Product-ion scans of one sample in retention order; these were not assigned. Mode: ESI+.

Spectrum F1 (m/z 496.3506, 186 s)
154.1229 ... 16; 181.1340 ... 66; 182.1164 ... 100; 183.1290 ... 11; 198.1610 ... 34; 199.1395 ... 18; 200.1254 ... 11; 235.1916 ... 8; 256.9324 ... 8; 270.2143 ... 14; 287.2252 ... 13; 308.1991 ... 12; 379.2726 ... 8; 396.2993 ... 8; 398.2655 ... 10; 468.3619 ... 17; 485.3703 ... 11; 486.3840 ... 11

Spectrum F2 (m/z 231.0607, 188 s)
153.0491 ... 22; 154.0240 ... 11; 165.0499 ... 25; 166.0536 ... 16; 168.0733 ... 13; 169.0849 ... 13; 181.0945 ... 13; 184.0117 ... 8; 197.0167 ... 30; 198.0303 ... 43; 199.0370 ... 100; 200.0155 ... 8; 200.0320 ... 10; 201.0278 ... 14; 213.0392 ... 9; 213.0558 ... 9; 214.0354 ... 10; 214.0632 ... 8

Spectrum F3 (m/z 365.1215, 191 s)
129.0529 ... 4; 137.0606 ... 3; 151.0263 ... 3; 156.9621 ... 3; 190.9560 ... 3; 233.0641 ... 3; 234.0724 ... 3; 260.9846 ... 3; 263.1131 ... 3; 277.0244 ... 3; 277.0699 ... 11; 280.9231 ... 3; 286.1105 ... 3; 303.1165 ... 4; 317.1117 ... 3; 321.0784 ... 5; 360.1933 ... 3; 365.1172 ... 100

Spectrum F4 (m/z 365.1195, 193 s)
103.0521 ... 2; 129.0463 ... 3; 149.0208 ... 1; 182.1140 ... 2; 190.9707 ... 2; 205.0600 ... 2; 216.0439 ... 2; 257.9971 ... 2; 273.0873 ... 2; 277.0727 ... 11; 285.0723 ... 1; 299.0825 ... 2; 303.0516 ... 3; 303.1303 ... 2; 317.0898 ... 2; 318.0803 ... 2; 349.1416 ... 2; 365.1176 ... 100

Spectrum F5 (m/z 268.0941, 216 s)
133.0515 ... 3; 180.0841 ... 11; 184.9468 ... 3; 188.0705 ... 4; 195.0529 ... 4; 201.9158 ... 3; 203.0752 ... 3; 204.0087 ... 4; 204.0842 ... 10; 205.0714 ... 4; 207.0426 ... 4; 208.0765 ... 100; 209.0781 ... 13; 211.1408 ... 6; 222.0922 ... 8; 223.1071 ... 3; 232.0750 ... 19; 238.8777 ... 5

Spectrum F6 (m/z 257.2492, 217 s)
99.0637 ... 12; 107.0718 ... 13; 121.1061 ... 21; 144.0482 ... 15; 150.9928 ... 12; 163.0432 ... 26; 170.0532 ... 14; 180.1322 ... 12; 183.0139 ... 14; 186.0457 ... 17; 197.1279 ... 13; 214.0505 ... 21; 214.0841 ... 18; 218.0720 ... 12; 232.0595 ... 100; 242.0844 ... 41; 251.1069 ... 12; 253.0676 ... 11

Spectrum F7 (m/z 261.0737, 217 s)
150.0528 ... 12; 156.0256 ... 14; 169.0788 ... 11; 172.0333 ... 15; 173.0165 ... 20; 179.0134 ... 17; 186.0517 ... 64; 189.0606 ... 13; 199.0988 ... 11; 200.2061 ... 21; 214.0564 ... 17; 214.9315 ... 10; 214.9764 ... 12; 219.0117 ... 11; 219.1010 ... 11; 232.0586 ... 100; 233.0648 ... 24; 242.0765 ... 52

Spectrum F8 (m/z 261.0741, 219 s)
121.0892 ... 18; 140.9131 ... 20; 156.9993 ... 38; 172.0725 ... 24; 181.0424 ... 20; 186.0620 ... 66; 199.0645 ... 23; 200.0798 ... 20; 206.9474 ... 18; 208.9711 ... 18; 214.0533 ... 39; 214.0905 ... 36; 214.9347 ... 28; 218.0529 ... 18; 232.0611 ... 100; 233.0526 ... 26; 242.0758 ... 100; 261.0755 ... 31

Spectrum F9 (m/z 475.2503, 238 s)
157.0885 ... 3; 173.8045 ... 4; 175.9921 ... 4; 176.9973 ... 3; 177.0143 ... 4; 190.9688 ... 3; 204.0193 ... 4; 206.9250 ... 4; 252.1313 ... 3; 269.1329 ... 3; 287.0963 ... 4; 289.0622 ... 3; 300.8217 ... 4; 308.9025 ... 4; 349.0574 ... 4; 363.1680 ... 3; 399.0668 ... 3; 475.2503 ... 100

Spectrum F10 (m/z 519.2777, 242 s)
111.0562 ... 4; 170.9027 ... 4; 193.0388 ... 4; 197.1307 ... 4; 206.9169 ... 4; 207.0514 ... 5; 269.0320 ... 3; 314.8296 ... 4; 321.1010 ... 3; 331.1626 ... 4; 339.0748 ... 4; 340.9306 ... 4; 343.2102 ... 4; 350.8518 ... 3; 359.2508 ... 4; 395.4782 ... 5; 473.0648 ... 3; 519.2775 ... 100

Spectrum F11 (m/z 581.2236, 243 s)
115.0815 ... 3; 129.0502 ... 3; 142.9379 ... 2; 211.0717 ... 2; 234.8966 ... 3; 238.8515 ... 3; 241.1133 ... 5; 255.0984 ... 2; 256.8192 ... 2; 264.8913 ... 2; 277.0709 ... 5; 317.8582 ... 2; 327.1472 ... 3; 345.1102 ... 2; 345.1515 ... 6; 360.2512 ... 3; 468.8462 ... 3; 581.2198 ... 100

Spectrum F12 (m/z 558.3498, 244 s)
125.0979 ... 3; 131.9956 ... 3; 189.1118 ... 7; 193.0297 ... 3; 197.1100 ... 5; 215.0836 ... 5; 215.1255 ... 100; 216.1308 ... 7; 217.1047 ... 3; 241.1505 ... 8; 259.1468 ... 15; 303.1815 ... 14; 344.9864 ... 4; 348.2048 ... 3; 379.9787 ... 3; 437.2524 ... 3; 452.9945 ... 3; 523.3033 ... 4

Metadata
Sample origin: Streptomyces sp. DE2E
Instrument: maXis
Preparation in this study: UltiMate 3000 UPLC, Kinetex 1.7 µm C18 column (50 x 2.1 mm), maXis Q-TOF (Bruker) with ESI.
Study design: Peptides from Streptomyces sp. DE2E were profiled by LC-MS/MS.
Method: C18 reversed phase, maXis Q-TOF, ESI
Dataset: Peptides Streptomyces sp. DE2E
Accession: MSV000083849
